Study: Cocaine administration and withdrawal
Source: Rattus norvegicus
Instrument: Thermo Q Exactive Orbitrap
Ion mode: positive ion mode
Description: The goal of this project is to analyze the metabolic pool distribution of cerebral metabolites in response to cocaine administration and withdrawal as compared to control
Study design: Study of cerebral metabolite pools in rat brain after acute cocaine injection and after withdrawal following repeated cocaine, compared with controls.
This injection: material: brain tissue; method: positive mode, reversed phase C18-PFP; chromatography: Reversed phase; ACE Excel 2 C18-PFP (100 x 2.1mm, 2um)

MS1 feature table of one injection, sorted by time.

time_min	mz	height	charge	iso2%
4.85	885.7	3.7e4	-	-
4.85	94.5	2.9e4	-	-
4.86	955.9	9.4e4	-	-
4.86	923.3	9.3e4	1	-
4.86	863.7	9.0e4	-	-
4.86	921.1	8.2e4	-	-
4.86	978.6	7.8e4	1	-
4.86	894.6	6.6e4	-	-
4.86	903.8	5.9e4	-	-
4.86	845.2	4.7e4	-	-
4.86	899.3	3.3e4	-	-
4.86	972.8	3.0e4	-	-
4.87	897.3	1.0e5	1	-
4.87	805.7	8.9e4	-	-
4.87	803.6	7.4e4	-	-
4.87	934.6	6.5e4	-	-
4.87	870.9	5.6e4	-	-
4.87	974.0	5.0e4	-	-
4.87	991.9	4.9e4	-	-
4.87	902.9	4.7e4	-	-
4.87	829.6	3.9e4	-	-
4.87	993.9	3.8e4	-	-
4.88	781.2	1.1e5	-	-
4.88	936.9	1.1e5	-	-
4.88	919.1	8.3e4	-	-
4.88	851.3	5.9e4	-	-
4.88	219.1	5.3e4	-	-
4.88	825.1	5.2e4	-	-
4.88	848.1	5.0e4	-	-
4.88	965.1	4.9e4	-	-
4.88	980.4	4.8e4	-	-
4.88	722.7	3.2e4	-	-
4.88	827.9	9.3e4	-	-
4.88	826.9	7.9e4	-	-
4.88	914.0	6.9e4	-	-
4.88	884.7	6.8e4	-	-
4.88	882.0	6.3e4	-	-
4.88	850.7	6.3e4	-	-
4.88	966.9	6.2e4	-	-
4.88	866.1	6.0e4	-	-
4.88	953.1	5.9e4	-	-
4.88	206.2	4.0e4	-	-
4.88	790.8	3.8e4	-	-
4.88	848.3	3.7e4	-	-
4.88	194.5	3.2e4	-	-
4.88	777.5	3.1e4	-	-
4.89	823.1	1.0e5	-	-
4.89	970.6	9.9e4	-	-
4.89	921.7	4.4e4	-	-
4.89	807.5	3.9e4	-	-
4.90	890.1	9.5e4	-	-
4.90	847.0	6.2e4	-	-
4.90	935.3	4.6e4	-	-
4.90	996.3	4.2e4	-	-
4.90	818.7	4.1e4	-	-
4.90	821.0	3.4e4	-	-
4.90	745.9	3.1e4	-	-
4.90	874.4	2.9e4	-	-
4.90	981.8	2.8e4	-	-
4.91	838.9	4.4e4	-	-
4.91	994.4	4.4e4	-	-
4.91	172.2	3.8e4	-	-
4.91	937.3	2.9e4	-	-
4.91	165.0	8.1e4	-	-
4.91	973.0	5.3e4	-	-
4.92	781.6	4.4e4	-	-
4.92	853.3	4.0e4	-	-
4.92	352.3	3.1e4	-	-
4.93	815.6	3.6e4	-	-
4.93	183.1	3.1e4	-	-
4.94	253.1	9.8e4	-	-
4.94	405.4	8.3e4	-	-
4.94	262.9	7.5e4	-	-
4.94	265.0	6.9e4	1	-
4.94	408.4	5.5e4	-	-
4.94	365.0	3.8e4	-	-
4.94	276.8	3.7e4	-	-
4.94	404.0	3.4e4	-	-
4.94	176.5	3.3e4	-	-
4.94	295.7	3.3e4	-	-
4.94	998.2	3.2e4	-	-
4.94	410.5	2.9e4	-	-
4.94	296.8	2.9e4	-	-
4.94	403.2	2.8e4	-	-
4.94	383.1	2.8e4	-	-
4.95	376.3	6.7e4	-	-
4.95	858.8	5.2e4	-	-
4.95	404.5	5.0e4	-	-
4.95	862.0	3.5e4	-	-
4.95	293.9	5.0e4	-	-
4.95	947.0	3.7e4	-	-
4.95	270.1	3.2e4	-	-
4.95	113.2	2.9e4	-	-
4.95	827.4	2.9e4	-	-
4.95	854.4	2.8e4	-	-
4.96	293.2	3.8e4	-	-
4.98	505.6	6.6e4	1	16
4.98	231.2	3.3e4	-	-
4.98	470.3	3.1e4	-	-
4.98	500.3	3.8e4	-	-
4.98	299.3	3.5e4	-	-
4.98	168.3	3.2e4	-	-
4.98	877.5	2.8e4	-	-
5.00	467.4	8.7e4	-	-
5.00	451.2	6.0e4	1	-
5.00	394.3	2.7e4	-	-
5.01	498.1	5.9e4	1	-
5.01	503.5	3.1e4	1	-
5.01	255.2	3.2e4	-	-
5.01	994.2	3.0e4	-	-
5.02	250.1	3.1e4	-	-
5.03	198.2	1.1e5	-	-
5.03	326.4	9.3e4	-	-
5.03	86.6	5.3e4	-	-
5.03	384.1	4.2e4	-	-
5.03	327.5	3.5e4	-	-
5.04	232.1	3.6e4	-	-
5.04	264.0	3.6e4	-	-
5.04	269.1	3.5e4	-	-
5.04	215.2	3.5e4	-	-
5.05	300.1	1.2e5	-	-
5.05	258.0	3.9e4	-	-
5.06	195.1	1.1e5	-	-
5.06	227.2	3.3e4	-	-
5.06	271.2	6.1e4	-	-
5.06	248.1	5.1e4	-	-
5.06	446.9	4.7e4	-	-
5.06	164.3	4.5e4	-	-
5.06	233.2	3.2e4	-	-
5.06	294.3	3.0e4	-	-
5.06	558.3	2.8e4	1	-
5.07	335.2	1.0e5	1	-
5.07	239.2	7.8e4	-	-
5.07	563.4	4.8e4	1	-
5.07	533.4	3.3e4	-	-
5.08	388.4	3.3e4	-	-
5.09	334.0	1.3e5	-	-
5.09	389.3	7.2e4	1	-
5.09	391.2	6.6e4	-	-
5.09	299.1	4.8e4	-	-
5.09	216.2	3.8e4	-	-
5.09	339.2	3.8e4	-	-
5.09	357.2	3.4e4	-	-
5.09	393.2	3.1e4	-	-
5.09	373.3	2.9e4	-	-
5.09	251.2	5.6e4	-	-
5.09	310.5	5.4e4	-	-
5.10	284.1	1.1e5	-	-
5.10	520.0	8.5e4	1	-
5.10	267.2	5.8e4	-	-
5.10	285.2	3.9e4	-	-
5.10	329.3	3.4e4	-	-
5.10	268.3	3.0e4	-	-
5.11	262.0	6.6e4	-	-
5.11	525.4	4.9e4	-	-
5.11	503.1	4.3e4	-	-
5.11	324.2	3.8e4	-	-
5.11	454.0	3.4e4	-	-
5.12	341.2	1.2e5	-	-
5.12	570.2	8.3e4	1	-
5.12	347.2	8.2e4	1	-
5.12	545.5	7.7e4	-	-
5.12	539.5	7.5e4	-	-
5.12	519.4	6.1e4	-	-
5.12	383.8	4.4e4	1	-
5.12	523.2	3.8e4	-	-
5.12	196.8	1.2e5	-	-
5.12	244.1	8.0e4	-	-
5.12	296.2	5.5e4	-	-
5.12	223.2	4.2e4	-	-
5.12	202.0	3.9e4	-	-
5.12	388.4	3.5e4	-	-
5.12	412.2	3.1e4	-	-
5.13	277.2	5.0e4	-	-
5.13	228.3	3.4e4	-	-
5.13	293.3	3.0e4	-	-
5.13	417.3	2.8e4	-	-
5.14	229.2	1.0e5	-	-
5.14	283.2	1.0e5	-	-
5.14	245.2	5.0e4	-	-
5.15	621.5	5.6e4	-	-
5.15	243.1	4.4e4	-	-
5.15	268.9	4.0e4	-	-
5.15	275.1	3.1e4	-	-
5.15	260.1	1.1e5	1	-
5.15	225.2	4.5e4	-	-
5.15	259.3	4.5e4	-	-
5.15	428.4	4.3e4	-	-
5.15	265.2	4.1e4	-	-
5.15	276.1	3.1e4	-	-
5.15	305.4	3.0e4	-	-
5.15	224.2	2.8e4	-	-
5.16	354.3	1.1e5	1	-
5.16	359.3	9.5e4	1	-
5.16	200.2	5.3e4	-	-
5.16	327.2	5.1e4	-	-
5.16	236.2	4.7e4	-	-
5.16	595.3	4.5e4	1	-
5.16	353.5	3.7e4	-	-
5.16	590.0	3.5e4	1	-
5.16	575.4	3.4e4	-	-
5.16	344.0	3.4e4	-	-
5.17	647.1	9.6e4	-	-
5.17	377.4	5.4e4	-	-
5.17	455.9	4.1e4	-	-
5.17	668.4	4.0e4	-	-
5.17	345.2	3.7e4	-	-
5.17	322.3	3.6e4	-	-
5.17	241.2	3.5e4	-	-
5.17	376.1	3.3e4	-	-
5.17	598.2	3.3e4	-	-
5.18	466.2	7.8e4	-	-
5.18	343.1	5.4e4	-	-
5.18	320.1	5.1e4	-	-
5.18	471.4	5.0e4	1	-
5.18	574.2	3.0e4	-	-
5.18	607.9	2.9e4	-	-
5.18	213.1	2.9e4	-	-
5.18	91.2	2.8e4	-	-
5.19	235.2	1.1e5	-	-
5.19	186.2	1.1e5	-	-
5.19	331.4	6.1e4	-	-
5.19	297.2	5.1e4	-	-
5.19	191.2	4.7e4	-	-
5.19	294.0	4.6e4	-	-
5.19	626.3	3.3e4	1	-
5.19	230.2	2.8e4	-	-
5.20	642.3	8.9e4	-	-
5.20	613.2	6.9e4	1	-
5.20	611.4	3.7e4	-	-
5.20	617.5	3.4e4	-	-
5.20	341.4	3.3e4	-	-
5.20	674.3	2.9e4	-	-
5.20	426.3	9.1e4	1	-
5.20	534.0	5.6e4	1	-
5.20	679.6	4.0e4	1	-
5.20	282.3	3.7e4	-	-
5.20	220.1	3.4e4	-	-
5.20	431.4	3.3e4	-	-
5.20	387.3	3.2e4	-	-
5.20	456.4	3.1e4	-	-
5.20	440.6	2.8e4	-	-
5.21	249.2	2.8e4	-	-
5.22	105.0	8.1e4	-	-
5.22	281.2	6.5e4	-	-
5.22	298.1	6.2e4	-	-
5.23	200.8	1.0e5	-	-
5.23	219.2	3.6e4	-	-
5.23	167.1	7.1e4	-	-
5.23	104.3	5.9e4	-	-
5.23	365.2	5.2e4	-	-
5.23	590.0	4.8e4	-	-
5.23	319.2	4.6e4	-	-
5.23	423.2	3.6e4	-	-
5.23	315.1	3.5e4	-	-
5.23	129.2	2.9e4	-	-
5.24	314.2	8.6e4	-	-
5.24	283.2	5.3e4	-	-
5.24	732.4	2.8e4	-	-
5.25	268.1	7.1e4	-	-
5.25	270.3	4.0e4	-	-
5.25	737.6	3.3e4	-	-
5.25	612.6	4.2e4	-	-
5.25	569.3	3.0e4	-	-
5.25	149.1	2.9e4	-	-
5.25	783.9	2.7e4	1	-
5.26	289.1	1.2e5	-	-
5.26	463.3	9.4e4	-	-
5.26	420.0	8.8e4	-	-
5.26	445.3	7.7e4	1	-
5.26	425.3	5.7e4	-	-
5.26	389.1	5.1e4	-	-
5.26	392.2	5.0e4	-	-
5.26	429.3	4.4e4	-	-
5.26	367.4	3.9e4	-	-
5.26	460.3	3.6e4	-	-
5.26	450.8	3.3e4	-	-
5.26	903.7	3.1e4	-	-
5.26	348.4	2.8e4	-	-
5.26	465.3	2.7e4	-	-
5.27	144.3	3.0e4	-	-
5.27	406.2	2.9e4	-	-
5.27	271.2	4.4e4	-	-
5.28	339.3	1.0e5	-	-
5.28	280.1	7.3e4	-	-
5.28	255.0	6.3e4	-	-
5.28	191.2	5.3e4	-	-
5.28	299.3	4.3e4	-	-
5.28	300.2	4.2e4	-	-
5.28	338.1	4.2e4	-	-
5.28	205.2	4.0e4	-	-
5.29	538.3	4.8e4	1	-
5.29	203.1	3.9e4	-	-
5.29	256.2	3.2e4	-	-
5.29	795.6	3.2e4	1	-
5.29	543.9	3.2e4	-	-
5.29	171.2	3.1e4	-	-
5.29	294.2	2.7e4	-	-
5.29	399.3	5.2e4	-	-
5.29	274.1	3.7e4	-	-
5.29	421.2	3.4e4	-	-
5.29	554.1	3.2e4	-	-
5.29	204.2	3.1e4	-	-
5.29	387.3	3.0e4	-	-
5.29	395.2	2.8e4	-	-
5.29	431.3	2.7e4	-	-
5.30	96.2	1.3e5	-	-
5.30	619.4	3.6e4	-	-
5.30	665.7	3.3e4	-	-
5.30	358.2	3.1e4	-	-
5.31	167.1	8.3e4	-	-
5.31	523.8	3.3e4	-	-
5.31	663.5	3.0e4	-	-
5.32	340.2	5.1e4	-	-
5.32	402.2	3.8e4	-	-
5.32	345.2	3.6e4	-	-
5.33	371.3	3.4e4	-	-
5.34	273.1	5.0e4	-	-
5.34	613.6	3.5e4	-	-
5.34	557.8	2.9e4	-	-
5.35	101.2	1.2e5	-	-
5.35	186.2	9.4e4	-	-
5.35	185.2	6.3e4	-	-
5.35	718.1	5.4e4	1	-
5.35	252.2	4.0e4	-	-
5.35	95.4	3.8e4	-	-
5.35	612.1	3.5e4	-	-
5.35	264.1	3.2e4	-	-
5.35	675.7	3.2e4	-	-
5.35	653.3	3.2e4	1	-
5.35	639.2	2.9e4	-	-
5.35	608.2	5.9e4	-	-
5.35	401.4	5.2e4	-	-
5.35	357.2	3.5e4	-	-
5.35	293.2	3.3e4	-	-
5.35	308.2	3.1e4	-	-
5.35	283.1	3.0e4	-	-
5.35	352.2	2.9e4	-	-
5.35	484.3	2.9e4	-	-
5.36	295.2	9.2e4	-	-
5.36	309.3	6.0e4	-	-
5.36	268.8	4.4e4	-	-
5.36	621.5	3.7e4	-	-
5.36	610.4	3.2e4	-	-
5.36	664.4	3.1e4	-	-
5.36	287.2	3.1e4	-	-
5.36	667.5	3.0e4	-	-
5.36	581.3	2.8e4	-	-
5.37	312.2	4.8e4	-	-
5.37	356.2	4.0e4	-	-
5.37	317.3	3.8e4	-	-
5.37	532.3	3.3e4	-	-
5.37	664.1	3.2e4	-	-
5.37	576.4	3.2e4	-	-
5.37	444.2	4.9e4	-	-
5.37	405.4	4.8e4	-	-
5.37	400.2	4.3e4	-	-
5.37	488.3	4.0e4	-	-
5.37	637.4	3.9e4	-	-
5.37	625.7	2.9e4	-	-
5.38	542.3	1.0e5	-	-
5.38	537.4	4.1e4	-	-
5.38	549.4	3.6e4	-	-
5.38	489.4	3.5e4	-	-
5.39	245.3	1.1e5	1	-
5.39	533.4	1.0e5	-	-
5.39	535.4	8.4e4	-	-
5.39	534.3	7.6e4	-	-
5.39	471.4	6.9e4	-	-
5.39	497.3	6.1e4	-	-
5.39	289.0	5.9e4	-	-
5.39	464.3	5.8e4	-	-
5.39	228.4	5.7e4	-	-
5.39	501.3	4.4e4	-	-
5.39	439.5	3.6e4	-	-
5.39	517.4	3.2e4	-	-
5.39	237.1	7.6e4	-	-
5.39	460.5	5.9e4	-	-
5.39	255.1	5.3e4	-	-
5.39	491.4	4.3e4	-	-
5.40	254.1	5.1e4	-	-
5.41	268.6	2.9e4	-	-
5.42	167.1	7.6e4	-	-
5.42	368.3	5.3e4	-	-
5.42	329.4	3.2e4	-	-
5.42	494.4	8.1e4	1	-
5.42	302.1	3.7e4	-	-
5.42	373.3	3.5e4	-	-
5.42	526.8	3.2e4	-	-
5.42	239.2	2.9e4	-	-
5.43	318.2	7.3e4	-	-
5.43	316.1	5.8e4	-	-
5.43	689.6	5.8e4	-	-
5.43	300.3	5.4e4	-	-
5.43	288.5	5.1e4	-	-
5.43	474.2	3.8e4	-	-
5.43	317.4	3.7e4	-	-
5.43	611.3	3.5e4	-	-
5.43	306.2	3.4e4	-	-
5.43	684.4	3.1e4	-	-
